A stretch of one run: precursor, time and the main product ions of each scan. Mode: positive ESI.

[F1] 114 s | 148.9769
# Major, over 15%
76.090 / 84.960 / 94.110 / 121.029 / 121.040

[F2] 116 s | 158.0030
# Major, over 15%
97.008 / 106.992 / 111.969 / 125.003
# Minor, up to 15%
70.942 / 78.998 / 95.974 / 129.979 / 139.963 / 158.003

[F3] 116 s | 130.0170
# Major, over 15%
78.998 / 97.008 / 120.024
# Minor, up to 15%
68.953 / 88.953 / 102.013 / 102.022 / 106.992 / 125.003 / 130.017

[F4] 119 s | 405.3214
# Major, over 15%
151.024 / 169.035 / 405.321
# Minor, up to 15%
135.029 / 155.019 / 171.014 / 216.840 / 387.311

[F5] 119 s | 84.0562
# Major, over 15%
84.056
# Minor, up to 15%
56.050 / 61.986 / 72.029 / 81.932

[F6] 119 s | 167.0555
# Major, over 15%
84.960
# Minor, up to 15%
102.971 / 125.987 / 143.997 / 149.045 / 167.055

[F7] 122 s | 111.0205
# Major, over 15%
88.005 / 97.010
# Minor, up to 15%
56.966 / 70.013 / 79.000 / 83.061

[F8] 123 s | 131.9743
# Major, over 15%
99.004 / 122.020
# Minor, up to 15%
72.938 / 80.993 / 90.904 / 97.008 / 104.009 / 126.999

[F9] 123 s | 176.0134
# Major, over 15%
106.992 / 125.003 / 158.003 / 176.014
# Minor, up to 15%
78.998 / 97.008 / 116.977 / 130.017

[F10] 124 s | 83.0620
# Major, over 15%
56.050 / 58.753 / 60.456

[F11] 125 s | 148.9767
# Major, over 15%
84.960 / 121.029

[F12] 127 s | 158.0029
# Major, over 15%
97.008 / 106.992 / 111.969 / 125.003
# Minor, up to 15%
70.942 / 78.998 / 95.974 / 129.979 / 139.963 / 158.003

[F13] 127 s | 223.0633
# Major, over 15%
149.024 / 176.981 / 177.055 / 199.997 / 204.928 / 223.064
# Minor, up to 15%
52.926 / 56.966 / 90.089

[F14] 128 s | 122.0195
# Major, over 15%
122.020
# Minor, up to 15%
60.987 / 77.901 / 78.998 / 79.019 / 97.008 / 99.004 / 104.009

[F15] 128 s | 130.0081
# Major, over 15%
78.998 / 97.008 / 120.024
# Minor, up to 15%
60.987 / 68.953 / 88.953 / 102.014 / 102.022 / 106.992 / 125.003 / 130.008

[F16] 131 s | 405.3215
# Major, over 15%
151.024 / 169.035 / 405.322
# Minor, up to 15%
135.030 / 153.003 / 171.014 / 387.313

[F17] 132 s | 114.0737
# Major, over 15%
72.938 / 73.047 / 90.948 / 91.058
# Minor, up to 15%
96.081 / 108.959

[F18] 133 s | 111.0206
# Major, over 15%
88.005
# Minor, up to 15%
56.965 / 79.000 / 79.019 / 97.010

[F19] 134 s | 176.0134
# Major, over 15%
106.992 / 125.003 / 158.003 / 176.014
# Minor, up to 15%
78.998 / 97.008 / 116.976 / 130.017

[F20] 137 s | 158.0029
# Major, over 15%
97.008 / 106.992 / 111.969 / 125.003
# Minor, up to 15%
70.943 / 78.998 / 95.974 / 129.979 / 139.963 / 158.003

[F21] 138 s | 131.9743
# Major, over 15%
99.004 / 122.020
# Minor, up to 15%
80.993 / 90.904 / 97.008 / 104.009 / 131.974

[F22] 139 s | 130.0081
# Major, over 15%
78.998 / 97.008 / 120.024
# Minor, up to 15%
60.987 / 68.953 / 74.097 / 88.953 / 102.014 / 125.003 / 130.008

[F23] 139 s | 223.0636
# Major, over 15%
149.023 / 176.981 / 177.054 / 199.997 / 204.928 / 207.033 / 223.064
# Minor, up to 15%
52.014 / 142.184 / 165.953 / 185.162 / 191.243

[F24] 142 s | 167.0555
# Major, over 15%
84.960
# Minor, up to 15%
102.971 / 125.987 / 143.997 / 149.045 / 167.056

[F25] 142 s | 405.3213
# Major, over 15%
151.024 / 169.035 / 405.322
# Minor, up to 15%
135.029

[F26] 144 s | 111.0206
# Major, over 15%
88.005
# Minor, up to 15%
55.018 / 56.965 / 79.000 / 79.018 / 97.010

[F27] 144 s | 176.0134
# Major, over 15%
106.992 / 125.003 / 158.003 / 176.013
# Minor, up to 15%
78.998 / 97.008 / 116.977 / 130.017

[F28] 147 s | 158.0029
# Major, over 15%
97.008 / 106.992 / 111.969 / 125.003
# Minor, up to 15%
54.948 / 70.942 / 78.998 / 88.953 / 95.974 / 129.979 / 139.963 / 158.003

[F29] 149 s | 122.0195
# Major, over 15%
122.020
# Minor, up to 15%
60.987 / 70.013 / 79.019 / 86.053 / 97.008 / 99.004 / 104.009 / 113.896

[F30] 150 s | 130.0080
# Major, over 15%
78.998 / 97.008 / 120.024
# Minor, up to 15%
60.987 / 68.953 / 88.953 / 88.991 / 102.013 / 102.022 / 130.008

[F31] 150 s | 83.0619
# Major, over 15%
55.022 / 56.050 / 57.963 / 72.029 / 73.941

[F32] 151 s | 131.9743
# Major, over 15%
99.004 / 122.020
# Minor, up to 15%
80.993 / 88.014 / 90.904 / 95.945 / 104.009

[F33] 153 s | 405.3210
# Major, over 15%
151.024 / 169.035 / 405.322
# Minor, up to 15%
135.029 / 171.014 / 216.842 / 216.856

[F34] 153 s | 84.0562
# Major, over 15%
84.056
# Minor, up to 15%
56.050 / 70.951 / 72.029

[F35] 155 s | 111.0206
# Major, over 15%
88.005 / 97.010
# Minor, up to 15%
69.984 / 70.013 / 79.000 / 79.019 / 101.025 / 106.005

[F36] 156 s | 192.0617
# Major, over 15%
110.009 / 128.020
# Minor, up to 15%
74.039 / 82.014 / 91.052 / 100.025 / 105.963 / 123.965 / 146.030 / 169.034

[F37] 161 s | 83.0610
# Major, over 15%
62.025 / 71.030 / 72.029
# Minor, up to 15%
63.023 / 80.035 / 83.061

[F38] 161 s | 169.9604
# Major, over 15%
107.960 / 111.010 / 128.020 / 129.020 / 147.031
# Minor, up to 15%
69.984 / 83.015 / 87.994 / 100.025 / 101.025 / 110.009 / 151.950 / 169.960

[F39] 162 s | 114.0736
# Major, over 15%
72.938 / 73.048 / 90.948 / 91.058
# Minor, up to 15%
69.071 / 79.055 / 91.024

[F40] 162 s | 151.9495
# Major, over 15%
69.984 / 83.015 / 87.994 / 101.025 / 111.010 / 128.020 / 129.020
# Minor, up to 15%
68.983 / 82.014 / 83.018 / 86.993 / 100.025 / 106.004 / 107.960 / 110.009 / 119.036 / 133.999 / 147.030

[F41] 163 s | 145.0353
# Major, over 15%
84.960 / 85.964 / 121.967 / 122.020
# Minor, up to 15%
58.088 / 75.027 / 82.948 / 93.037 / 98.942 / 102.971 / 114.029 / 136.891

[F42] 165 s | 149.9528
# Major, over 15%
99.004 / 105.963 / 122.020 / 132.004
# Minor, up to 15%
80.993 / 84.960 / 104.009 / 131.930

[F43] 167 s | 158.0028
# Major, over 15%
97.008 / 100.096 / 106.992 / 111.969 / 125.003
# Minor, up to 15%
70.942 / 78.998 / 84.960 / 95.974 / 99.092 / 129.979 / 130.017 / 139.963 / 141.122 / 158.003

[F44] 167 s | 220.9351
# Major, over 15%
90.977 / 202.971
# Minor, up to 15%
110.072 / 192.986 / 202.895

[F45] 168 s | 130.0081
# Major, over 15%
72.081 / 78.998 / 88.953 / 97.008 / 102.022 / 120.024
# Minor, up to 15%
60.987 / 70.980 / 84.012 / 88.991 / 102.013 / 107.001 / 112.006 / 120.032 / 130.008

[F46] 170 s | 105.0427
# Major, over 15%
68.983 / 86.993

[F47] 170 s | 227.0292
# Major, over 15%
90.977 / 139.997 / 158.008 / 199.034
# Minor, up to 15%
59.061 / 124.987 / 140.981 / 158.964 / 163.997 / 168.976 / 181.024 / 182.008

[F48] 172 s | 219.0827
# Major, over 15%
159.051 / 173.033 / 177.061 / 219.083
# Minor, up to 15%
55.927 / 62.982 / 67.086 / 82.945 / 132.007 / 132.991 / 150.018 / 156.007 / 166.095 / 167.055 / 190.989 / 191.043 / 200.973 / 202.057

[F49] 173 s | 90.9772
# Major, over 15%
56.966 / 79.019
# Minor, up to 15%
53.043 / 59.007 / 70.013 / 73.047

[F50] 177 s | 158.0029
# Major, over 15%
97.008 / 106.992 / 111.969 / 125.003
# Minor, up to 15%
78.998 / 84.960 / 97.044 / 100.095 / 110.917 / 129.979 / 131.825 / 134.986 / 139.997 / 140.982

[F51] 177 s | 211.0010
# Major, over 15%
81.043 / 155.991
# Minor, up to 15%
64.928 / 76.883 / 106.951 / 113.108 / 137.980 / 152.948 / 165.986 / 170.958

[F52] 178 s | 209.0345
# Major, over 15%
153.993 / 192.069 / 209.035
# Minor, up to 15%
59.061 / 72.045 / 86.050 / 90.977 / 100.116 / 121.966 / 122.925 / 135.982 / 173.074

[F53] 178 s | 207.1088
# Major, over 15%
59.061 / 90.977 / 122.925
# Minor, up to 15%
74.061 / 76.965 / 100.138 / 113.964 / 120.003 / 137.845 / 184.090

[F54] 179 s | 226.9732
# Major, over 15%
81.043 / 90.977 / 139.998 / 158.008 / 199.034
# Minor, up to 15%
59.061 / 113.964 / 124.987 / 140.981 / 158.964 / 163.997 / 168.976 / 181.024 / 182.008

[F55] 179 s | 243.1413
# Major, over 15%
59.061 / 106.951 / 185.088
# Minor, up to 15%
59.037 / 97.047 / 145.046 / 157.093 / 174.938 / 225.100

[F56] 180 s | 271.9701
# Major, over 15%
185.922 / 188.071 / 189.074 / 215.090 / 243.975
# Minor, up to 15%
54.040 / 72.940 / 160.104 / 165.947 / 196.144 / 196.937 / 219.234 / 219.244

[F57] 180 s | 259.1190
# Major, over 15%
59.061 / 122.925 / 143.013 / 161.024
# Minor, up to 15%
71.910 / 84.960 / 97.008 / 155.128 / 201.066

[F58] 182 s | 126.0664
# Major, over 15%
84.960 / 126.067
# Minor, up to 15%
61.016 / 97.116 / 102.971 / 109.040

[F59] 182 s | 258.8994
# Major, over 15%
59.061 / 122.925 / 143.013 / 161.023
# Minor, up to 15%
62.964 / 68.942 / 75.941 / 84.960 / 87.037 / 97.008 / 114.120 / 190.154 / 191.040 / 201.066 / 249.865

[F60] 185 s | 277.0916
# Major, over 15%
173.033 / 191.044 / 219.039 / 248.939
# Minor, up to 15%
54.076 / 110.072 / 129.161 / 132.007 / 133.015 / 156.006 / 175.988 / 218.994 / 231.952 / 253.881 / 258.833

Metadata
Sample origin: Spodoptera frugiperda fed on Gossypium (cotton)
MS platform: Q Exactive
Preparation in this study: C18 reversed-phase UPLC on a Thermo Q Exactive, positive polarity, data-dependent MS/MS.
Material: larval faeces
Method: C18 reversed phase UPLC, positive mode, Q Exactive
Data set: Massive Cotton pos gutcontent faeces
